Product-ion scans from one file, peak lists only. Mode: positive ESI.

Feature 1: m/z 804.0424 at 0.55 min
data = {66.963: 6, 124.936: 5, 138.056: 6, 168.066: 7, 186.075: 16, 204.086: 100, 401.197: 5, 448.351: 7, 542.605: 7}

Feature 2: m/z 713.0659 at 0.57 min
data = {177.043: 23, 179.039: 24, 181.037: 6, 283.049: 40, 285.046: 100, 287.043: 58, 336.052: 15, 338.049: 56, 340.046: 37, 342.044: 10}

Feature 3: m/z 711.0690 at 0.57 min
data = {177.043: 31, 179.040: 17, 283.049: 70, 285.014: 5, 285.046: 100, 287.043: 23, 336.052: 37, 338.049: 71, 340.046: 19, 391.050: 5}

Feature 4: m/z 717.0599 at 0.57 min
data = {179.041: 29, 283.048: 16, 285.046: 64, 287.043: 100, 289.039: 44, 338.050: 29, 340.047: 56, 342.042: 42, 343.004: 17, 344.040: 16}

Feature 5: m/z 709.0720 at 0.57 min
data = {60.036: 6, 176.098: 7, 177.043: 31, 179.040: 11, 230.046: 11, 249.877: 10, 283.049: 100, 285.046: 65, 336.051: 47, 338.049: 53}

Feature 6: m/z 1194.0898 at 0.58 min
data = {91.098: 65, 181.940: 71, 266.028: 84, 471.464: 84, 971.165: 100}

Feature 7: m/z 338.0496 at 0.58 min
data = {104.107: 14, 164.028: 5, 191.040: 12, 221.018: 17, 242.000: 6, 280.091: 100}

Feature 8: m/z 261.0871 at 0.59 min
data = {80.948: 55, 82.945: 76, 104.992: 28, 142.948: 16, 164.930: 92, 202.009: 11, 220.019: 78, 222.887: 20, 224.886: 17, 261.087: 100}

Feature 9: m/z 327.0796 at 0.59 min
data = {80.948: 45, 82.945: 29, 98.984: 12, 164.929: 13, 169.986: 54, 170.042: 15, 174.991: 13, 180.026: 13, 198.037: 34, 327.079: 100}

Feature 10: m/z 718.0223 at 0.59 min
data = {92.859: 96, 115.102: 91, 386.063: 94, 417.931: 94, 427.230: 100, 556.396: 90}

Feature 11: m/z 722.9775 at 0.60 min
data = {55.914: 78, 152.072: 88, 154.911: 100, 251.252: 99, 272.019: 92, 321.153: 86, 648.883: 86}

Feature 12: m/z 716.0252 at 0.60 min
data = {111.049: 71, 171.218: 76, 200.146: 79, 304.829: 93, 440.968: 95, 490.173: 90, 592.794: 100}

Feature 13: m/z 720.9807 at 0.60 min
data = {59.047: 51, 204.863: 66, 247.916: 65, 374.034: 100, 477.903: 71}

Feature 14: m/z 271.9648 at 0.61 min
data = {134.019: 4, 135.977: 9, 136.048: 5, 154.047: 4, 160.034: 6, 214.006: 100, 271.964: 30}

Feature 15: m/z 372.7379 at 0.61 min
data = {56.060: 12, 98.918: 14, 100.917: 30, 134.018: 47, 149.992: 18, 177.024: 100, 245.047: 22}

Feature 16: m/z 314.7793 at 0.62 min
data = {120.003: 11, 134.018: 28, 135.002: 100, 135.976: 15, 140.068: 11, 149.993: 19, 160.034: 22, 184.094: 14, 214.006: 14, 247.010: 10}

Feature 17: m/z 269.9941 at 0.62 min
data = {134.018: 100}

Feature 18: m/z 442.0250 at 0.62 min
data = {169.986: 5, 374.036: 100}

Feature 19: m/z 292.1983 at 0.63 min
data = {98.919: 3, 112.895: 3, 118.086: 100, 175.118: 61, 180.904: 3, 246.009: 4, 292.196: 7}

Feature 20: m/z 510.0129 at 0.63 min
data = {232.089: 8, 374.036: 100, 384.833: 8, 390.009: 19, 396.020: 18, 422.776: 10}

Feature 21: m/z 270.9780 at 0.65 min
data = {89.023: 8, 90.976: 9, 135.002: 100, 152.070: 14, 164.929: 14, 180.903: 31, 203.052: 12, 212.852: 8, 225.033: 10, 227.085: 10}

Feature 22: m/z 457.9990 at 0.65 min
data = {92.098: 34, 188.117: 37, 299.143: 37, 340.819: 43, 390.010: 100}

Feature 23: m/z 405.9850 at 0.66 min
data = {134.019: 31, 165.205: 28, 347.192: 29, 405.983: 100}

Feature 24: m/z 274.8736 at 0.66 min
data = {96.922: 3, 122.924: 100, 172.845: 3, 177.024: 6, 180.904: 7, 190.911: 5, 207.013: 8, 229.039: 5}

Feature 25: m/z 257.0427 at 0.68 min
data = {50.086: 8, 50.801: 8, 57.979: 8, 61.167: 7, 70.770: 9, 76.425: 9, 77.262: 10, 78.300: 8, 158.922: 100}

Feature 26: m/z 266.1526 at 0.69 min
data = {52.967: 7, 58.963: 6, 79.061: 7, 85.990: 9, 122.072: 13, 206.056: 13, 266.150: 100}

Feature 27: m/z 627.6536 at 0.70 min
data = {88.120: 6, 89.962: 7, 247.760: 7, 291.908: 7, 341.351: 100, 441.219: 7, 551.268: 7, 577.136: 8, 594.340: 8}

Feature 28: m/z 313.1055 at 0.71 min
data = {54.027: 69, 55.976: 68, 74.053: 70, 313.102: 100}

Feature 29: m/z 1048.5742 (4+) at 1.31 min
data = {498.498: 70, 525.990: 77, 940.468: 88, 1145.108: 87, 1316.254: 100}

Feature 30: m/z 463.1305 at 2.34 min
data = {56.060: 30, 71.948: 27, 82.987: 25, 212.115: 32, 223.063: 100, 299.059: 51, 355.068: 39}

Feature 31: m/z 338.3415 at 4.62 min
data = {50.962: 6, 94.919: 7, 137.843: 9, 142.948: 100, 338.340: 32}

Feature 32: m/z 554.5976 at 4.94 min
data = {104.892: 9, 131.843: 10, 202.770: 9, 268.299: 100, 392.825: 10, 554.593: 17}

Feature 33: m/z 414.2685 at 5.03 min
data = {79.917: 7, 120.966: 100, 218.944: 14, 223.145: 7, 387.150: 9}

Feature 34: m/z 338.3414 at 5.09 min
data = {142.948: 100, 182.919: 8, 194.233: 8, 201.925: 8, 214.756: 8, 256.284: 8, 308.669: 9, 321.311: 10, 338.341: 32}

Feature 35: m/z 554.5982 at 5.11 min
data = {57.951: 8, 98.039: 12, 109.144: 10, 268.299: 100, 337.666: 11, 554.596: 29}

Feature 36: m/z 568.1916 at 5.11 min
data = {146.020: 37, 237.079: 54, 255.988: 35, 299.062: 97, 342.233: 41, 355.069: 100, 376.801: 36, 381.045: 40, 393.668: 37, 426.191: 35}

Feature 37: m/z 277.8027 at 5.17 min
data = {55.882: 60, 63.307: 67, 75.227: 72, 108.982: 77, 216.421: 78, 277.801: 100}

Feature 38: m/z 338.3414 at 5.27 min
data = {52.034: 5, 142.948: 100, 268.989: 8, 338.341: 44}

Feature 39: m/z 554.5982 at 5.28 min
data = {68.886: 7, 127.849: 6, 156.947: 8, 268.299: 100, 287.304: 16, 288.052: 8, 463.538: 8, 468.260: 9, 554.594: 17}

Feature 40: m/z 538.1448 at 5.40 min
data = {223.063: 100, 255.741: 12, 278.899: 13, 281.052: 12, 299.060: 50}

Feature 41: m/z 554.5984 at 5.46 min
data = {149.976: 10, 259.822: 10, 268.299: 100, 287.303: 11, 549.514: 15, 554.594: 44}

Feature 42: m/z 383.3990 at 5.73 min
data = {54.979: 78, 68.050: 85, 69.998: 87, 78.002: 100}

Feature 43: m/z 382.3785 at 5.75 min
data = {65.933: 68, 68.042: 59, 85.034: 72, 98.930: 71, 100.001: 73, 111.982: 88, 125.842: 76, 325.904: 100, 363.323: 84}

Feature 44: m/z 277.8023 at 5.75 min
data = {155.987: 95, 157.926: 98, 165.130: 100, 243.230: 97}

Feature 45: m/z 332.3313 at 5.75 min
data = {51.944: 6, 57.903: 6, 149.059: 36, 190.970: 9, 203.127: 9, 259.190: 13, 332.330: 100}

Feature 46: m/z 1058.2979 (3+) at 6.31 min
data = {237.849: 79, 299.900: 100, 310.738: 83, 410.464: 92}

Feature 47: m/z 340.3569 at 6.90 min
data = {68.905: 9, 121.960: 11, 141.857: 10, 263.881: 12, 340.356: 100}

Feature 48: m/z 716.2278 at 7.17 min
data = {184.072: 58, 215.233: 28, 237.079: 57, 299.060: 33, 355.069: 100, 359.028: 51, 371.102: 42, 429.087: 48, 548.877: 29, 619.570: 27}

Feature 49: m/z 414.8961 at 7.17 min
data = {52.082: 3, 56.062: 4, 59.066: 3, 120.966: 100, 218.943: 16}

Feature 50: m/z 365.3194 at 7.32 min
data = {62.301: 7, 91.294: 10, 136.168: 11, 179.928: 8, 226.437: 10, 365.319: 100}

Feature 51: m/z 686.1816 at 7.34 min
data = {95.899: 16, 106.084: 19, 223.063: 41, 236.762: 19, 355.069: 100, 371.099: 40, 454.777: 19, 523.072: 20}

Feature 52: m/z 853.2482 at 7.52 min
data = {127.872: 39, 163.090: 38, 187.207: 40, 355.069: 90, 356.069: 95, 357.067: 100, 358.069: 58, 360.029: 43, 429.086: 45, 576.507: 85}

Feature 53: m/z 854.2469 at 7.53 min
data = {301.059: 51, 355.066: 78, 356.069: 93, 357.068: 100, 358.066: 55, 359.026: 41, 361.025: 48, 371.100: 39, 431.083: 70, 715.795: 42}

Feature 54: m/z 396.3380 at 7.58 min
data = {260.796: 35, 284.212: 35, 311.237: 61, 381.311: 47, 396.339: 100}

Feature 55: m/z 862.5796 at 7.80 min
data = {85.101: 16, 115.962: 14, 246.782: 14, 249.932: 17, 432.241: 17, 574.110: 20, 585.520: 100, 681.446: 17, 768.476: 18}

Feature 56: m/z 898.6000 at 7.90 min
data = {96.948: 6, 112.925: 7, 118.078: 8, 121.117: 7, 154.160: 7, 356.910: 8, 381.298: 100, 450.846: 9, 621.543: 22, 669.753: 10}

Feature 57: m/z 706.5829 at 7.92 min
data = {184.073: 100, 185.076: 19, 186.077: 14}

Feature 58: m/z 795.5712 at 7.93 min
data = {135.862: 7, 161.130: 7, 184.073: 100, 185.076: 25, 271.083: 7, 306.016: 9, 501.321: 9, 624.525: 9}

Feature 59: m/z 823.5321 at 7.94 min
data = {86.096: 21, 103.974: 18, 146.897: 19, 147.014: 18, 416.008: 22, 506.144: 20, 542.491: 32, 666.476: 100, 725.550: 93}

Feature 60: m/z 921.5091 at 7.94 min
data = {583.847: 16, 666.477: 38, 725.554: 100, 790.358: 16}

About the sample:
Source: Homo sapiens
Instrument: Thermo Q Exactive Orbitrap
Material: prostate cancer cells
Extract: butanol-methanol 1:1
Genotype: THEM6 overexpression
Strain: CWR22res
Run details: condition: CWR22res_T6_OE; chromatography: Reversed phase; Acquity CSH C18 (100 x 2.1mm, 1.7um)
Title: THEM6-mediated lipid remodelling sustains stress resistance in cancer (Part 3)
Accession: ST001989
